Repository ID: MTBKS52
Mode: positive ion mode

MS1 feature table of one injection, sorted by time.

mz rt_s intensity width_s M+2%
610.180 304 2.4e1 4 -
656.193 304 1.6e1 2 -
114.973 304 1.1e1 10 -
655.180 304 4.1e1 4 -
534.211 304 8.1e0 4 -
158.001 305 2.9e1 8 -
154.994 305 1.4e1 4 -
126.968 305 9.1e0 6 -
158.004 306 3.1e1 12 -
169.982 306 2.0e1 5 -
145.934 306 1.1e1 3 -
627.191 307 1.6e1 5 -
156.972 308 1.7e1 3 -
595.162 308 4.2e1 5 -
110.022 309 1.7e1 5 -
111.517 309 6.1e0 6 -
393.203 310 1.9e1 3 -
147.050 310 6.2e0 5 -
825.155 311 8.1e0 3 -
115.967 311 1.7e1 4 -
145.930 311 1.4e1 6 -
130.006 311 1.2e1 6 -
594.263 312 2.5e1 4 -
184.983 312 6.5e0 5 -
209.156 312 6.4e0 3 -
117.937 312 1.8e1 7 -
799.173 312 1.5e1 4 -
142.970 312 5.4e0 5 -
433.115 313 3.6e1 3 -
111.984 313 2.6e1 7 -
112.016 313 2.3e1 41 -
102.014 313 1.2e1 3 -
186.954 314 3.6e1 5 -
655.172 314 9.0e0 3 -
139.025 314 6.1e0 3 -
509.139 315 1.1e1 4 -
105.035 316 3.1e1 2 -
115.963 316 1.8e1 5 -
550.252 316 2.0e1 4 -
861.164 317 2.8e1 3 -
149.027 317 1.4e1 4 -
892.177 317 1.3e1 4 -
876.122 318 1.5e1 4 -
1533.326 318 1.4e1 3 -
708.054 318 1.2e1 4 -
111.518 318 8.1e0 4 -
1284.215 318 8.1e0 3 -
145.935 318 1.4e1 4 -
802.213 318 1.1e1 4 -
1530.284 319 3.4e1 3 -
757.197 319 3.3e1 3 -
1041.183 319 2.9e1 4 -
633.084 319 3.6e1 5 -
955.253 319 3.2e1 4 -
829.187 319 2.7e1 7 -
154.989 319 1.7e1 3 -
829.169 320 3.2e1 4 -
508.117 320 1.7e1 6 -
215.180 320 1.3e1 3 -
1008.189 320 1.0e1 4 -
139.026 321 6.1e0 5 -
509.119 321 1.2e1 5 -
507.113 322 3.4e1 4 -
158.004 322 2.9e1 14 -
139.991 324 1.0e1 6 -
143.040 324 1.0e1 12 -
102.012 324 1.5e1 7 -
149.951 324 6.1e0 4 -
141.960 325 4.2e1 11 -
115.966 325 1.8e1 6 -
111.986 326 2.7e1 7 -
156.977 326 1.3e1 7 -
775.190 327 1.7e1 3 -
149.022 327 9.1e0 5 -
154.986 327 2.2e1 7 -
422.084 328 6.3e0 3 -
171.996 328 1.9e1 8 -
102.009 328 1.1e1 3 -
115.968 329 1.7e1 10 -
111.518 329 9.1e0 6 -
139.022 329 7.1e0 5 -
635.103 329 6.1e0 5 -
175.153 330 2.4e1 3 -
241.887 330 1.3e1 10 -
102.028 330 8.1e0 3 -
117.933 330 7.1e0 3 -
112.520 330 6.1e0 5 -
833.220 331 3.0e1 3 -
332.092 331 1.1e1 4 -
169.976 331 1.8e1 3 -
158.002 332 3.1e1 9 -
112.020 332 2.2e1 5 -
100.509 332 1.7e1 6 -
514.146 332 1.6e1 5 -
154.990 332 1.2e1 3 -
671.206 333 2.7e1 3 -
736.214 333 1.8e1 3 -
771.197 334 1.6e1 4 -
112.961 334 1.1e1 6 -
111.523 334 6.1e0 6 -
801.223 335 3.7e1 3 -
114.971 335 1.6e1 14 -
574.176 335 6.1e0 2 -
141.963 336 4.2e1 5 -
143.044 336 8.1e0 8 -
110.016 337 2.3e1 6 -
494.147 338 1.2e1 5 -
184.987 338 8.0e0 4 -
493.125 339 2.4e1 4 -
111.986 339 2.7e1 21 -
126.953 339 7.1e0 4 -
599.312 340 3.1e1 4 -
720.232 340 2.4e1 7 -
563.280 340 1.5e1 4 -
115.969 340 2.2e1 6 -
172.003 340 1.8e1 5 -
208.957 340 8.5e0 3 -
158.007 341 2.7e1 9 -
437.156 341 9.9e0 5 -
772.230 341 6.1e0 3 -
111.517 342 8.1e0 4 -
130.009 342 1.7e1 7 -
156.964 342 1.1e1 4 -
126.971 343 9.1e0 4 -
154.994 345 1.7e1 3 -
159.966 345 1.6e1 4 -
143.957 345 1.1e1 3 -
771.210 346 4.6e1 5 -
143.040 346 8.1e0 4 -
151.955 346 7.1e0 4 -
112.959 347 1.7e1 6 -
213.153 347 2.9e1 4 -
115.967 348 2.0e1 6 -
451.259 349 8.1e0 4 -
580.141 350 2.8e1 5 -
158.002 350 2.7e1 11 -
114.975 350 1.4e1 5 -
149.953 350 1.0e1 9 -
925.276 351 1.3e1 2 -
1048.637 351 1.3e1 5 -
171.994 351 1.5e1 6 -
126.963 351 1.3e1 4 -
111.519 351 1.2e1 5 -
154.993 352 2.1e1 8 -
102.012 352 1.4e1 10 -
139.026 352 6.1e0 3 -
117.957 353 1.1e1 5 -
141.962 353 4.5e1 14 -
171.158 353 9.1e0 5 -
143.037 353 6.2e0 3 -
130.010 354 1.1e1 5 -
1050.599 354 7.8e0 4 -
115.965 355 1.7e1 3 -
165.982 355 6.1e0 3 -
121.031 356 1.6e1 3 -
250.988 356 1.0e1 4 -
126.960 357 8.4e0 6 -
223.990 357 7.1e0 4 -
112.016 357 3.7e1 6 -
145.934 357 1.7e1 7 -
112.956 357 1.6e1 7 -
1478.089 357 1.1e1 3 -
1464.220 358 4.5e1 5 -
156.965 358 8.7e0 3 -
169.977 359 2.0e1 3 -
1464.741 359 1.4e1 6 -
208.945 359 9.1e0 4 -
111.984 359 2.5e1 2 -
100.513 359 1.5e1 6 -
139.987 359 1.1e1 6 -
115.963 360 1.4e1 5 -
241.887 360 1.3e1 5 -
745.179 360 6.7e0 4 -
182.965 361 1.7e1 4 -
141.959 362 4.0e1 7 -
171.995 362 1.8e1 10 -
156.972 362 1.7e1 5 -
111.519 362 9.1e0 6 -
113.022 362 7.1e0 4 -
111.986 362 2.7e1 4 -
631.163 362 2.5e1 6 -
110.018 362 2.2e1 24 -
130.010 363 1.4e1 4 -
112.520 363 6.1e0 6 -
100.508 363 1.6e1 7 -
126.963 363 1.0e1 3 -
699.190 364 4.6e1 5 -
775.192 364 1.6e1 6 -
775.213 365 1.9e1 4 -
114.974 365 1.5e1 3 -
154.997 366 1.4e1 6 -
145.929 366 1.4e1 11 -
659.195 366 2.4e1 3 -
112.017 367 3.1e1 7 -
1462.030 367 1.1e1 5 -
629.141 368 1.8e1 6 -
143.039 368 7.6e0 6 -
158.004 369 3.3e1 14 -
236.935 369 9.1e0 7 -
147.967 369 6.1e0 2 -
